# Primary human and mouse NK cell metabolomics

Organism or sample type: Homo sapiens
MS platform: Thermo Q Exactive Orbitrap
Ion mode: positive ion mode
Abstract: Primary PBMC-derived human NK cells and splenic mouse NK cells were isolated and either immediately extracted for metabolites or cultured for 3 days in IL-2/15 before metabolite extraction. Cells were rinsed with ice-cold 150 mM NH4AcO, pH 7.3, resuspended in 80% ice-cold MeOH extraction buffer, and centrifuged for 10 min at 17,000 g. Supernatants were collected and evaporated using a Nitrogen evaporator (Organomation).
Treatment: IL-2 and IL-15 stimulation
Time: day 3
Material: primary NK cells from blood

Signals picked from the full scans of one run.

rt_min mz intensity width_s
2.42 156.065 1.6e4 13
2.42 366.210 1.5e4 153
2.42 187.126 1.4e4 114
2.42 256.227 9.9e3 85
2.42 163.039 9.4e3 85
2.48 377.044 9.2e4 16
2.48 79.022 8.4e4 217
2.48 332.330 7.7e4 19
2.48 399.026 4.5e4 19
2.48 125.071 4.4e4 42
2.48 353.265 1.6e4 68
2.48 149.132 1.2e4 117
2.48 314.305 1.1e4 32
2.48 210.157 8.2e3 114
2.48 227.211 7.5e3 39
2.53 89.071 5.3e4 16
2.53 402.357 3.7e4 22
2.53 235.118 3.4e4 35
2.53 96.045 1.4e4 32
2.53 416.214 1.2e4 62
2.53 193.002 9.5e3 98
2.53 434.038 8.5e3 39
2.53 161.132 7.6e3 19
2.59 123.049 5.5e4 16
2.59 130.086 4.3e4 55
2.59 146.060 3.4e4 16
2.59 244.263 1.8e4 22
2.59 110.097 1.0e4 156
2.64 119.060 2.3e4 16
2.64 253.190 1.9e4 29
2.64 80.050 1.6e4 23
2.64 98.060 1.6e4 75
2.64 139.097 1.4e4 19
2.64 168.090 1.2e4 16
2.64 96.089 8.8e3 113
2.64 87.056 8.5e3 29
2.69 304.299 1.3e5 19
2.69 263.095 1.1e5 29
2.69 121.966 8.6e4 13
2.69 103.956 8.5e4 13
2.69 131.962 4.1e4 13
2.69 123.964 3.8e4 10
2.69 97.040 3.6e4 16
2.69 112.116 3.2e4 130
2.69 105.954 2.8e4 16
2.69 133.960 1.8e4 10
2.69 399.394 1.5e4 23
2.69 115.050 1.3e4 32
2.69 136.039 7.4e3 13
2.75 153.066 1.2e5 23
2.75 123.050 1.0e5 23
2.75 144.077 1.3e4 19
2.75 110.072 1.1e4 52
2.75 113.096 8.4e3 29
2.80 111.092 2.4e4 19
2.80 250.093 1.8e4 23
2.80 261.120 1.4e4 126
2.80 284.294 1.2e4 36
2.80 265.118 1.1e4 35
2.80 310.068 9.6e3 16
2.80 218.102 5.3e3 20
2.85 134.059 4.8e4 10
2.85 292.035 2.1e4 126
2.85 126.066 1.6e4 32
2.85 205.064 1.2e4 16
2.85 315.111 9.4e3 32
2.91 106.087 5.9e4 26
2.91 176.037 3.5e4 49
2.91 148.097 1.8e4 29
2.91 188.091 1.6e4 49
2.91 210.110 1.4e4 23
2.91 211.144 1.3e4 20
2.91 139.086 1.2e4 49
2.91 176.092 1.1e4 72
2.91 532.170 9.9e3 49
2.91 247.166 9.0e3 62
2.91 148.042 8.4e3 45
2.91 244.118 7.5e3 69
2.91 275.090 7.2e3 53
2.91 140.082 7.2e3 20
2.91 80.948 6.7e3 26
2.96 113.071 1.1e5 23
2.96 134.081 1.0e5 16
2.96 256.299 8.6e4 23
2.96 116.071 6.8e4 26
2.96 274.054 6.4e4 16
2.96 196.077 6.2e4 16
2.96 371.362 3.2e4 20
2.96 238.216 2.5e4 56
2.96 244.154 2.2e4 49
2.96 273.058 1.6e4 13
2.96 270.315 1.5e4 42
2.96 195.081 1.4e4 13
2.96 252.048 8.7e3 36
2.96 139.018 8.7e3 78
2.96 194.098 8.0e3 23
2.96 197.092 7.6e3 43
2.96 165.091 7.1e3 62
2.96 341.304 6.8e3 20
2.96 258.242 5.6e3 46
